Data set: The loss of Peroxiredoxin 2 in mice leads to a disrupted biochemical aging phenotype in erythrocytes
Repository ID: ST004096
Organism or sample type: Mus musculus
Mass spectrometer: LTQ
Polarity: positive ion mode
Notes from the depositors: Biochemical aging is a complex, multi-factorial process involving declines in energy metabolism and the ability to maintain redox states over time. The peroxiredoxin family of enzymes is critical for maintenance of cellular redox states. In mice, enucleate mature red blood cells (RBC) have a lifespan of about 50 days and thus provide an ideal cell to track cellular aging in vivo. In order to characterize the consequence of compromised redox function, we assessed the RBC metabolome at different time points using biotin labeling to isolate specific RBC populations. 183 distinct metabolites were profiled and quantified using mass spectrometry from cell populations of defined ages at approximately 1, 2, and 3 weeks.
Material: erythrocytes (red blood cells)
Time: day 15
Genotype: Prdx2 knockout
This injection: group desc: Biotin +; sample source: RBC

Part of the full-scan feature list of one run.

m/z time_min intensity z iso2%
868.5 5.83 7.6e4 1 -
370.1 5.84 2.6e5 1 -
786.6 5.84 1.2e5 - -
810.5 5.85 6.8e5 1 20
373.9 5.85 9.4e4 - -
832.5 5.86 5.5e5 1 17
808.5 5.87 2.5e5 - -
809.7 5.87 2.3e5 - -
830.4 5.87 1.5e5 1 -
768.4 5.87 1.9e5 1 18
180.3 5.88 9.3e4 - -
744.3 5.88 7.3e4 1 20
802.2 5.89 7.8e4 - -
498.1 5.89 2.0e5 1 7
391.0 5.90 2.6e6 1 5
803.0 5.90 5.8e5 1 9
449.9 5.90 5.6e5 1 7
407.5 5.90 4.5e5 1 -
413.3 5.90 2.6e5 1 11
406.1 5.90 9.5e4 - -
801.4 5.90 9.4e4 - -
766.3 5.91 6.2e5 1 -
798.7 5.91 4.6e5 1 7
780.5 5.92 2.3e5 1 -
388.0 5.92 1.2e5 1 -
758.5 5.94 1.8e6 1 13
716.3 5.98 7.8e4 - -
338.5 5.98 1.0e5 1 -
762.5 5.99 1.8e6 1 -
417.3 5.99 6.7e5 - -
800.6 5.99 1.6e5 - -
495.6 5.99 1.1e5 - -
395.1 6.00 2.5e7 1 4
811.0 6.00 8.1e6 1 22
411.2 6.00 4.3e6 - -
454.0 6.00 9.1e5 1 -
412.8 6.00 5.7e5 1 -
621.6 6.00 8.4e4 - -
705.6 6.00 8.0e4 1 -
796.4 6.00 7.4e4 - -
805.1 6.00 3.8e7 - -
453.3 6.00 2.1e5 - -
748.4 6.00 1.7e5 1 -
410.3 6.01 8.5e5 - -
802.1 6.01 4.7e5 - -
409.6 6.01 3.9e5 - -
826.5 6.01 2.0e5 1 -
764.6 6.01 1.7e5 - -
426.1 6.01 1.1e5 - -
523.9 6.01 7.7e4 1 -
806.7 6.02 1.1e7 1 6
784.5 6.02 4.0e5 - -
785.7 6.02 3.9e5 - -
815.4 6.02 1.4e5 - -
801.1 6.02 1.3e5 - -
786.5 6.03 1.3e6 1 -
802.5 6.03 4.9e5 - -
418.4 6.03 1.6e5 - -
825.8 6.03 1.5e5 - -
359.3 6.05 1.4e5 - -
161.0 6.05 1.2e5 1 -
813.5 6.06 1.6e5 - -
180.4 6.06 1.0e5 - -
742.3 6.08 3.1e5 1 24
409.1 6.10 7.3e5 - -
820.8 6.11 7.3e4 - -
180.1 6.12 1.3e5 - -
425.9 6.12 8.6e4 - -
177.0 6.12 2.5e5 - -
206.0 6.12 1.2e5 - -
172.9 6.13 6.8e5 - -
788.5 6.14 4.2e5 1 15
174.9 6.14 4.0e5 - -
204.7 6.14 3.6e5 - -
200.9 6.14 1.4e5 - -
484.1 6.16 1.8e5 1 -
483.8 6.16 2.8e5 1 -
312.3 6.16 8.8e4 - -
180.7 6.17 9.2e5 - -
208.7 6.18 1.9e5 - -
549.5 6.18 9.2e4 - -
302.5 6.18 8.8e4 - -
805.6 6.19 6.1e5 - -
204.1 6.19 1.8e5 - -
804.2 6.19 9.3e4 - -
174.2 6.19 7.6e4 - -
194.8 6.20 2.2e5 - -
784.5 6.20 1.8e5 1 -
148.9 6.20 4.5e5 - -
401.4 6.20 1.3e5 1 21
338.3 6.20 1.0e5 1 -
426.2 6.21 7.3e4 - -
422.4 6.22 1.3e5 - -
833.4 6.22 1.2e5 1 -
412.8 6.22 7.6e4 - -
853.1 6.23 1.7e5 - -
828.5 6.23 1.4e5 - -
307.0 6.23 8.5e4 1 -
354.2 6.24 9.1e5 1 5
423.0 6.24 7.0e5 1 7
180.1 6.24 2.0e5 - -
391.0 6.24 1.9e5 1 17
856.7 6.24 1.7e5 - -
835.2 6.24 8.3e4 1 -
439.5 6.24 7.3e4 - -
829.4 6.24 3.6e5 1 16
434.9 6.24 3.3e5 - -
198.9 6.24 3.0e5 - -
857.5 6.24 2.0e5 - -
832.5 6.24 8.6e4 - -
825.2 6.24 8.5e4 - -
419.0 6.25 1.9e6 1 6
435.7 6.25 4.2e5 1 -
829.0 6.25 2.6e5 1 -
434.3 6.25 1.7e5 - -
186.9 6.25 1.1e5 - -
441.3 6.25 1.1e5 1 -
410.6 6.25 1.1e5 - -
853.5 6.26 8.1e5 1 14
859.4 6.26 1.1e5 1 -
101.2 6.26 9.2e4 - -
825.6 6.26 8.5e4 1 -
853.8 6.26 3.6e5 1 -
155.0 6.26 8.3e4 - -
851.7 6.26 8.1e4 - -
435.4 6.27 4.4e5 - -
433.6 6.27 1.1e5 - -
164.9 6.28 4.8e5 1 30
102.2 6.28 3.3e5 - -
411.1 6.28 1.4e5 - -
196.8 6.29 2.5e5 - -
163.1 6.29 7.4e4 - -
206.7 6.29 2.0e5 - -
176.0 6.29 1.0e5 - -
204.1 6.31 1.3e5 - -
246.1 6.32 2.0e5 1 -
229.1 6.32 9.0e4 - -
203.0 6.33 9.5e4 - -
411.5 6.33 1.9e5 - -
185.1 6.36 8.2e4 - -
202.0 6.37 8.3e4 - -
324.3 6.38 1.6e5 - -
198.0 6.39 1.8e5 - -
234.0 6.39 8.9e4 - -
135.1 6.40 1.3e5 - -
186.1 6.40 9.8e4 - -
124.1 6.40 8.2e4 - -
184.1 6.40 8.0e4 - -
152.1 6.41 8.4e4 - -
164.0 6.42 1.7e5 - -
195.2 6.42 1.5e5 - -
195.8 6.43 7.5e5 - -
151.1 6.47 1.7e5 - -
168.1 6.47 8.4e4 - -
150.1 6.47 8.3e4 - -
194.0 6.48 7.1e4 - -
169.1 6.50 1.2e5 - -
182.0 6.50 1.0e5 - -
209.8 6.59 1.2e5 - -
148.1 7.03 1.1e5 - -
